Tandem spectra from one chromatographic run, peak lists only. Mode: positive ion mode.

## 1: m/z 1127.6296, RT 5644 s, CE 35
496.4204	17
513.2173	21
554.4055	29
633.3108	29
862.5145	15
881.4178	17
893.7493	20
939.5042	53
947.5433	32
957.6007	26
989.0186	21
996.8151	15
1009.2960	15
1028.7860	58
1049.3591	24
1081.8063	18
1108.7751	27
1109.7467	100

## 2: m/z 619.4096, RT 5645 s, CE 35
379.4102	9
409.2017	15
419.3087	13
424.8505	26
425.4621	96
429.3540	7
554.9301	6
555.7210	7
559.4678	9
561.6271	8
565.6233	11
566.5919	8
573.0441	7
573.7510	9
583.4158	60
587.4150	10
600.7036	38
601.4744	100

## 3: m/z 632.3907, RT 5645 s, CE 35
449.4409	4
491.3975	53
572.5263	6
613.7278	20
614.4689	100

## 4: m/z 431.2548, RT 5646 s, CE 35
238.9944	35
241.0358	8
263.2093	16
269.1595	8
271.2562	13
283.0995	12
327.2178	8
343.2150	16
357.2656	14
373.2891	9
375.2973	26
385.3911	12
389.3815	15
395.2870	10
397.4113	8
403.4898	12
412.3335	43
413.2722	100

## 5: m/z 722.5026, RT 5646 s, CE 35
264.9693	5
279.1381	10
291.3044	6
387.3682	4
424.6946	5
513.3755	4
621.6326	5
661.2775	6
665.6960	4
703.5894	12
704.7725	39
705.4276	100

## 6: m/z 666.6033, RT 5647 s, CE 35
278.2542	10
330.2338	13
352.1999	12
367.6674	18
369.6899	10
459.6638	11
522.8093	14
528.2353	14
544.8610	27
552.2634	11
578.5215	11
589.0573	13
592.6737	13
606.4617	30
620.4821	16
632.7568	18
648.4225	100
649.5943	30

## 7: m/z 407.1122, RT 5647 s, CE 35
130.9855	16
159.0890	10
163.1008	100
173.0565	23
191.0459	28
217.0347	66
229.0108	77
243.1610	10
245.0201	20
347.3546	9
349.3055	13
351.1956	10
361.2477	15
375.2701	17
378.7265	33
379.3526	100
388.3214	19
389.3519	65

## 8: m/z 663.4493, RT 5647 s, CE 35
495.3721	6
533.1255	7
541.8600	7
551.3622	35
602.8563	13
603.7131	6
605.4330	7
607.3593	100
617.3881	5
618.6443	7
620.5373	4
644.5627	8
645.3796	31
646.1551	7

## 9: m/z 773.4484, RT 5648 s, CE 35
403.4412	27
522.3818	14
523.4077	14
563.6475	100
579.4814	25
581.0425	11
596.9390	16
597.5609	60
623.4391	30
629.6762	19
630.5070	11
713.4284	15
731.5344	30
739.6270	12
740.4492	14
756.8939	47
757.5634	96
758.6159	25

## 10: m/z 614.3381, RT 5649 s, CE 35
352.3494	19
409.3842	17
477.0668	16
485.4366	16
494.6719	15
495.4419	17
539.2736	25
540.3972	19
553.1426	27
554.8952	45
568.5160	26
569.5731	40
570.6586	19
578.4399	21
582.9603	17
595.4139	100
596.4771	90
597.5493	19

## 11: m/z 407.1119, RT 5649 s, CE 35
131.0072	15
158.9884	11
163.0375	90
173.0867	18
191.0616	19
217.1035	60
229.0504	71
243.1279	10
245.0590	19
347.2527	14
351.2977	12
357.0884	8
365.3235	9
371.2900	9
375.2099	10
379.2885	100
388.4045	19
389.2985	59

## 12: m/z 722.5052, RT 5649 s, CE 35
291.1189	5
352.7905	4
661.7437	9
676.3807	6
677.6371	5
704.3995	25
705.3896	100

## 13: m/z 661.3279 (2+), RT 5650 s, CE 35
291.0656	15
348.4471	12
463.5347	15
505.1142	15
509.4214	12
534.0219	19
540.1839	19
600.7188	29
601.6591	37
603.3376	38
614.7012	32
616.7377	12
619.4359	49
626.3974	15
642.5058	51
643.7330	100
1031.6953	12
1079.6547	68

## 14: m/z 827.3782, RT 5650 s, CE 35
271.1398	100
440.5067	6
507.3322	4
534.2145	4
540.4382	4
658.8817	4
659.6408	5
677.4495	4
695.3724	60
696.6517	4
768.9004	4
781.5046	5
783.7498	6
791.5023	6
808.5926	16
809.4620	19
810.1600	5

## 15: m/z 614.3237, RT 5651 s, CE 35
275.0531	13
311.3180	14
334.2878	46
352.3031	24
483.3507	12
530.7234	16
553.2654	24
554.4942	48
555.4962	23
567.5588	34
568.5024	26
569.3834	23
577.2367	15
583.3077	13
585.5086	22
595.6022	100
596.5084	56
597.5829	28

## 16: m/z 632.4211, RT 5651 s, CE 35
490.4014	5
491.4296	47
572.5260	8
573.5154	5
590.6889	5
613.8463	16
614.5123	100

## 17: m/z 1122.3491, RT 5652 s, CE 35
566.1339	14
575.4871	7
666.2668	10
717.3645	8
754.8464	9
767.1403	7
775.6288	21
790.1936	15
803.6871	10
878.0593	45
879.2319	17
890.1388	45
990.1497	100
990.9592	22
993.1127	9
1081.2775	7
1086.1987	8
1103.9163	10

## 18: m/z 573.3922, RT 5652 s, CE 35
313.2018	7
329.3264	7
355.3711	10
369.2388	7
415.2426	9
443.1379	10
453.4586	11
473.7365	6
475.4142	7
485.4294	11
489.4547	11
495.3198	7
513.4653	100
527.5552	7
531.5471	19
543.5783	45
554.7432	24
555.5849	35

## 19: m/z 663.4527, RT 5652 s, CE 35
491.5070	8
533.3886	7
541.4157	9
551.3740	54
601.7757	5
603.6442	5
605.1220	6
605.7956	6
607.3759	100
616.3906	11
619.7978	15
644.9225	17
645.6901	10

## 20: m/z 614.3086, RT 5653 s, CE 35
334.2589	42
352.2056	46
365.3635	16
415.3305	17
467.4355	20
495.0125	17
497.3387	17
512.4955	15
553.4098	47
554.4636	45
555.2629	15
567.7040	36
570.6017	15
571.7259	20
578.3851	18
595.3776	70
596.5270	100
597.3839	31

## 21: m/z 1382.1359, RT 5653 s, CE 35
553.2892	62
791.4982	34
889.5837	52
1167.1791	51
1216.9158	34
1236.6023	100
1322.2361	60
1338.3750	32
1364.0236	25

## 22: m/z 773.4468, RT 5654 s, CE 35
385.3798	20
492.5535	47
522.3219	42
533.4872	33
551.5412	21
563.3223	21
575.4850	34
595.5397	94
627.5468	22
629.5228	27
646.6202	26
694.6693	21
701.3287	42
711.6652	47
729.5051	95
745.6608	17
755.4202	100
756.5987	54

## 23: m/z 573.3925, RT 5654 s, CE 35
327.1816	9
369.4311	19
383.2988	16
411.4760	12
425.4039	9
443.5032	14
475.4969	9
485.5792	13
495.5130	11
503.5344	9
512.8943	17
513.5264	100
531.1002	20
531.7032	22
541.1353	13
543.4558	68
554.7664	25
555.4421	58

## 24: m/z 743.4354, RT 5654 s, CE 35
267.9479	27
449.3911	58
461.2313	25
467.1627	50
575.2883	37
591.1501	20
657.4961	51
683.5353	41
685.6674	41
697.6476	43
699.6384	33
700.5919	26
707.4219	28
708.4695	21
724.5977	72
725.6086	100
726.4000	44
727.8046	54

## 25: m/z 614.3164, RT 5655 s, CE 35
227.0409	19
237.1159	21
334.0790	19
352.3347	30
413.6765	20
425.2693	22
467.4152	21
515.4516	19
516.5993	19
525.6962	21
553.5234	52
554.5123	42
567.5363	22
568.4805	22
577.3701	31
595.4210	100
596.3785	76
597.2086	46

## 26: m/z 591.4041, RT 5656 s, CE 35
329.3005	7
389.2811	11
447.3637	7
449.3932	16
461.5027	7
471.5730	10
513.5828	8
517.2791	10
531.5139	100
533.5200	9
545.5377	16
547.9536	8
549.3535	38
556.5455	6
563.3625	9
572.9031	23
573.5505	61
574.4184	7

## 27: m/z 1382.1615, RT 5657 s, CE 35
446.0815	31
723.6838	100
947.7656	36
1000.7167	5
1036.5559	25
1091.1448	48
1091.8489	20
1174.2986	20
1215.5168	45
1336.3511	43
1363.2804	41

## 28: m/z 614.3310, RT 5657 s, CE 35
334.1233	37
352.2203	35
359.7231	24
369.9981	17
425.2110	16
515.6577	18
539.4265	19
553.4393	25
554.6556	33
555.4659	16
567.5974	22
568.4560	24
569.4533	20
571.6179	24
581.7266	20
595.3747	100
596.4449	72
597.4982	38

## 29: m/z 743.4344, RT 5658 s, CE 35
415.2480	12
425.3231	12
449.3761	71
467.3249	27
517.4557	15
546.2093	13
573.5587	16
597.4710	12
602.6480	12
671.5057	15
674.5370	13
683.5471	16
685.8354	12
699.7850	18
715.7063	17
724.7482	40
725.6938	100
726.6955	24

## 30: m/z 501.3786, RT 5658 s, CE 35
335.2734	6
353.1931	20
371.0398	7
409.4196	44
427.3604	32
483.4068	100

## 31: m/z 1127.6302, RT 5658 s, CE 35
587.3487	40
676.6833	42
696.2297	43
697.5872	62
768.7797	58
831.3257	50
836.1321	100
841.5192	50
857.0574	64
915.8286	41
982.5695	31
994.2739	35
1015.4718	64
1028.3842	30
1037.9744	70
1067.7065	46
1109.5171	41
1110.2329	78

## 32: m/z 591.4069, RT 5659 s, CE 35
389.4358	8
405.3878	8
429.2408	9
433.5020	10
449.3510	12
465.4240	11
471.4903	11
489.3942	13
505.4696	8
517.2541	10
519.3758	9
531.4368	84
533.3962	24
545.3099	16
549.5349	28
572.4401	20
573.4322	100
574.4048	11

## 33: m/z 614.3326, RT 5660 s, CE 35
334.2164	36
352.1666	59
353.2353	20
416.4729	18
441.4331	17
509.4551	20
528.9700	19
553.3763	58
554.5131	25
555.4881	27
561.5281	22
564.4211	23
567.8679	50
568.6367	25
578.4565	20
595.6070	81
596.4821	100
597.4779	19

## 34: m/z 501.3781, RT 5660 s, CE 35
335.3925	6
353.3317	17
371.2789	5
409.4783	49
427.4644	39
483.4063	100

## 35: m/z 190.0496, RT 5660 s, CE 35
79.0887	4
79.9485	6
105.1183	7
119.0365	8
128.9341	6
129.9697	5
132.9778	15
133.9939	10
144.1586	10
145.0014	5
146.0562	6
147.0243	22
148.9902	100
161.0750	28
161.9735	51
172.1324	46
172.9184	10
175.0403	12

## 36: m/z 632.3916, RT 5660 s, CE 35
491.4667	40
492.4491	13
572.4030	6
573.5809	7
614.4532	100
615.5790	52

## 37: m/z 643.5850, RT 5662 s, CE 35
323.3628	13
383.3084	11
409.0420	11
425.4419	12
431.2305	10
523.3936	13
581.6454	14
583.6909	29
586.3322	11
596.6078	23
597.3512	16
599.1815	14
599.8010	11
607.9084	13
611.4158	10
615.2128	18
625.4827	100
626.5974	17

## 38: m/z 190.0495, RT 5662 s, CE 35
106.0829	10
120.1013	5
122.0536	4
133.1249	19
134.1010	13
147.1063	22
148.0335	28
149.0266	100
161.0082	13
162.1171	33
172.1348	20
175.0636	12

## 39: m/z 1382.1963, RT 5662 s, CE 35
647.8512	27
879.5227	56
905.9655	60
994.2084	25
1109.3966	32
1248.0906	20
1335.6475	88
1363.7810	100

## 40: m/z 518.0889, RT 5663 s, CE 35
369.3141	13
387.3500	13
429.3750	13
431.0952	20
431.8651	13
443.3553	12
458.4257	20
459.5204	29
471.0391	21
472.4039	26
473.4760	12
481.4798	21
483.2088	15
485.1711	13
487.2264	75
499.4039	100
500.3196	51
501.1339	17

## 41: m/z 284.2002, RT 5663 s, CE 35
129.9948	28
156.0023	28
157.0263	100
158.0941	14
172.0309	12
184.1428	5
185.0718	6
186.0423	12
199.0916	9
200.1166	15
213.2041	8
228.2521	8
242.2766	7
243.1172	5
254.2711	7
256.3036	66
266.1764	34
267.1101	14

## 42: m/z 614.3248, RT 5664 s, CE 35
249.0021	21
352.0696	63
425.3082	25
441.4877	37
479.2368	22
553.4921	49
554.3821	36
555.4219	42
564.3406	24
567.6107	57
568.4695	33
570.5556	27
577.6332	33
578.4763	22
579.6130	25
595.5776	95
596.5363	100
597.3893	77

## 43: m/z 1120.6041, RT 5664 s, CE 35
446.4840	14
563.7126	20
569.6724	14
615.1843	15
617.3031	16
619.4466	20
775.9387	18
892.8783	18
910.1061	26
920.2665	39
934.1296	23
998.9780	25
1030.6449	29
1037.0336	20
1084.6929	53
1093.1978	42
1101.5741	100
1102.2507	20

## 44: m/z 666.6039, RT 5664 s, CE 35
311.2490	24
369.0401	13
421.4026	19
434.3143	13
439.4667	19
451.3892	16
465.3430	21
495.3495	13
541.6685	14
549.4786	18
563.5244	22
607.5740	46
609.3618	19
621.5352	17
623.5493	17
648.8026	31
649.6357	100
650.6481	24

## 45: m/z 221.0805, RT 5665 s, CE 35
104.9873	35
115.0432	9
132.9484	100
136.9426	17
161.0804	18
163.0368	5
165.0860	8
178.0948	6
191.0812	12
203.0528	12

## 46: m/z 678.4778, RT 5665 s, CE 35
291.1576	9
335.0873	7
403.1580	6
449.3995	6
517.1445	7
520.2820	6
529.2853	13
535.2130	8
537.3224	9
559.7585	6
573.4789	7
617.4406	13
618.5828	6
634.6313	11
642.6555	9
659.6210	30
660.7662	76
661.3828	100

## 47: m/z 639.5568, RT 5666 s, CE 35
369.2475	9
375.2355	9
387.2800	20
388.2352	11
389.3533	65
406.2848	8
407.0957	38
425.3934	9
509.4637	7
553.3245	7
565.3733	6
579.4742	12
581.4143	10
593.5773	10
607.3078	7
611.6274	24
620.6424	16
621.4708	100

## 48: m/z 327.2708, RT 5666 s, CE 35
111.0701	4
128.9952	7
142.9968	6
155.1374	5
213.1449	8
227.1918	6
249.2220	11
250.2166	8
268.3027	11
282.2575	5
309.2625	82
310.2903	100

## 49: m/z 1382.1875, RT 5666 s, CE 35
681.7489	24
948.5983	100
1031.4983	69
1084.0090	56
1263.2046	30
1321.2617	32
1323.3162	94
1363.8339	74
1382.1887	54

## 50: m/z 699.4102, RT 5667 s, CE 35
378.1434	18
385.3882	19
389.3776	23
426.3112	21
427.3339	24
511.5916	28
569.2519	21
607.0572	18
625.3964	27
635.4943	25
641.6343	44
649.7682	19
653.5218	40
664.1525	19
667.6730	18
680.6627	66
681.5545	100
682.2598	24

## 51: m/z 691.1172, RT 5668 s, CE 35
327.2620	17
456.3969	20
490.5250	19
494.0947	21
495.5440	27
518.2845	20
529.5451	18
548.5997	17
549.4478	19
562.3878	30
576.7495	18
627.3417	30
629.7086	31
631.5091	23
644.1446	19
645.4739	49
672.4299	100
673.3651	95

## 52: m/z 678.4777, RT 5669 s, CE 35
247.2202	5
291.3129	8
389.3668	5
407.9661	4
449.4761	7
467.2761	5
573.6904	8
619.7181	5
625.3629	4
659.4518	9
660.6666	33
661.4653	100

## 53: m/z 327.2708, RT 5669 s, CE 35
111.0657	5
123.0692	4
129.0262	8
143.0082	7
155.0713	6
213.1475	8
214.1705	5
227.2347	9
228.1978	5
249.2520	9
250.2881	7
268.2353	7
281.2561	6
282.1485	4
291.3172	6
292.2630	5
309.2379	100
310.2524	94

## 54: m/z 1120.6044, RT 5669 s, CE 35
468.3820	42
575.0565	70
605.7760	90
615.4923	60
628.1240	75
751.8929	88
767.0222	75
777.6148	73
873.3757	80
903.6726	52
908.1874	64
973.3668	83
993.9895	51
1084.2358	55
1085.1647	57
1092.2253	43
1102.2971	49
1103.0371	100

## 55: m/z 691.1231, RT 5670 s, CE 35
377.3611	22
391.0488	25
401.3416	22
468.4337	16
486.3976	16
503.3918	16
561.1590	19
562.2381	16
563.5569	19
564.5169	18
617.6266	20
633.5296	18
644.9196	17
647.3094	21
656.8216	18
659.6417	20
672.5570	85
673.5058	100

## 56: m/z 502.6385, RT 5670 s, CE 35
336.3033	5
353.1850	4
354.3523	17
410.4555	36
427.2086	7
428.4272	22
443.3380	6
484.4402	100
485.5003	13

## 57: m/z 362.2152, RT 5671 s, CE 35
162.0603	5
174.0366	5
202.0616	6
210.0538	5
314.2709	100
315.2522	8
343.2381	6
344.2820	10

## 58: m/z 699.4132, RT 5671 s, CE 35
376.3741	17
405.3286	24
501.0422	21
551.2485	17
567.6439	27
569.2689	61
570.8421	25
585.3478	19
605.4014	17
613.4030	20
639.6037	23
640.4483	21
641.5800	20
653.6984	56
654.6552	52
666.4494	39
680.4573	76
681.5308	100

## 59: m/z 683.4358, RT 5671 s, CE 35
243.1041	10
331.3365	13
419.2711	33
435.2042	11
436.0021	9
500.5337	8
510.5756	8
553.2570	8
557.2935	22
558.2987	15
597.4625	100
598.4737	27
611.4900	17
622.8654	16
623.7187	8
639.8183	8
664.7385	24
665.4741	33

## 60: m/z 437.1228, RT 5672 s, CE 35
133.0999	7
137.0139	5
165.0471	53
193.0815	100
229.0501	8
377.3656	5
379.2693	9
418.4028	15
419.3130	22

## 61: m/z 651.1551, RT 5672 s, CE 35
271.1129	100
433.1885	11
475.2438	5
519.1876	70
565.1614	6
591.4128	6
632.5130	15
633.5649	14

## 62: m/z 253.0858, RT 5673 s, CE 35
113.0610	7
123.0465	9
128.8451	16
151.0605	92
169.0987	9
174.9581	9
177.0443	15
179.0997	10
185.0405	7
193.1531	10
195.0705	20
197.1543	24
207.1297	15
211.1338	30
217.1013	17
225.1232	47
235.1680	100
238.1128	32

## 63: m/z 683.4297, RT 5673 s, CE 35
243.1647	6
271.1835	8
331.3184	8
391.2121	7
419.2835	17
430.6577	5
435.4268	8
463.3287	16
557.4535	25
558.5338	5
583.6911	6
597.5204	100
598.5162	23
611.6415	6
637.6829	8
639.4944	12
664.6608	25
665.4673	18

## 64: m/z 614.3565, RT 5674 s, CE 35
227.0914	14
356.1947	16
359.0413	20
372.8682	17
425.3714	14
483.4362	13
555.4898	14
564.5626	13
567.4963	33
568.3351	21
569.3211	14
579.4887	17
585.5434	28
595.4380	100
596.5369	74
597.5319	28
598.4973	14
605.2305	15

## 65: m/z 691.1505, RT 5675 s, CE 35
466.6945	12
514.6262	11
544.3960	10
545.8644	14
563.6052	12
573.6365	16
583.6336	14
601.6119	12
602.6808	14
603.5271	14
632.6068	13
633.5540	23
644.7204	20
645.4227	26
646.5298	20
655.1368	11
672.4064	61
673.5453	100

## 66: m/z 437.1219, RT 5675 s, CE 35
133.1360	7
135.0057	5
136.9527	6
150.0555	5
165.0889	54
193.0073	100
229.0155	5
377.3940	4
379.4289	4
391.2440	4
418.3765	12
419.3749	19

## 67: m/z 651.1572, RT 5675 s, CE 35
271.0638	100
433.2194	4
475.2628	5
519.1353	52
565.1732	7
632.5873	11
633.6867	11

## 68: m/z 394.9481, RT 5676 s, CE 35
179.0398	7
219.2721	7
233.2402	8
281.3270	10
288.2565	12
289.2111	11
293.2549	10
307.0791	11
335.3506	14
337.2474	26
348.3542	49
349.3007	31
359.3537	11
362.3346	36
363.3358	10
367.3162	10
376.2896	63
377.3432	100

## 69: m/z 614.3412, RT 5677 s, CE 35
237.0456	14
359.0391	16
361.1672	14
379.3622	19
526.4410	16
539.3242	13
550.9605	16
553.4382	22
555.4485	21
565.3297	13
567.6851	37
568.5803	24
569.4366	25
578.9753	15
585.4974	15
595.4761	100
596.4969	95
597.3903	22

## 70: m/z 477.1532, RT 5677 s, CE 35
163.1034	38
173.0345	8
191.1387	12
215.0183	8
217.1257	7
283.2543	21
287.1552	41
299.2219	25
315.1941	15
363.1969	6
392.3304	10
393.1646	20
419.3731	7
433.3759	7
445.2829	6
449.2923	100
458.4884	12
459.3120	45

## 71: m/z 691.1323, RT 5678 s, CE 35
342.1819	15
421.4784	16
447.4302	16
519.1716	17
536.4583	22
544.6487	15
587.3758	16
607.0123	16
616.0128	18
626.0555	17
629.4355	23
630.5859	17
633.7063	24
645.4319	39
654.4265	28
672.4722	100
673.6408	85
674.6528	20

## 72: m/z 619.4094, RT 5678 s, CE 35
409.4888	11
425.3566	68
559.5735	5
561.5658	6
573.7335	5
583.5660	5
601.3419	100

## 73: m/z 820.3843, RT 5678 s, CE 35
485.2327	10
495.4857	14
513.2518	18
624.5456	7
650.4497	23
655.6166	18
673.3713	54
691.3913	24
699.2870	7
727.4383	9
745.3470	14
757.7354	9
758.7934	17
759.7470	10
774.5723	9
801.4291	20
802.4072	100
803.6461	7

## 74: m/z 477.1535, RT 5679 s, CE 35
163.0750	47
173.0890	7
191.1510	17
215.1253	8
217.1617	7
283.2407	17
287.1836	45
297.1419	5
299.2031	25
315.1805	13
391.2231	8
392.2501	13
393.2578	19
403.1030	5
417.4912	6
419.3351	9
449.3106	100
459.4153	33

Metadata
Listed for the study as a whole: Petroselinum crispum, blank sample
Instrument: LTQ-FT (Thermo Fisher Scientific)
Run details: tissue: root; organism: Petroselinum crispum; cultivar: Paramount
Dataset: LC-MS analysis of parsley
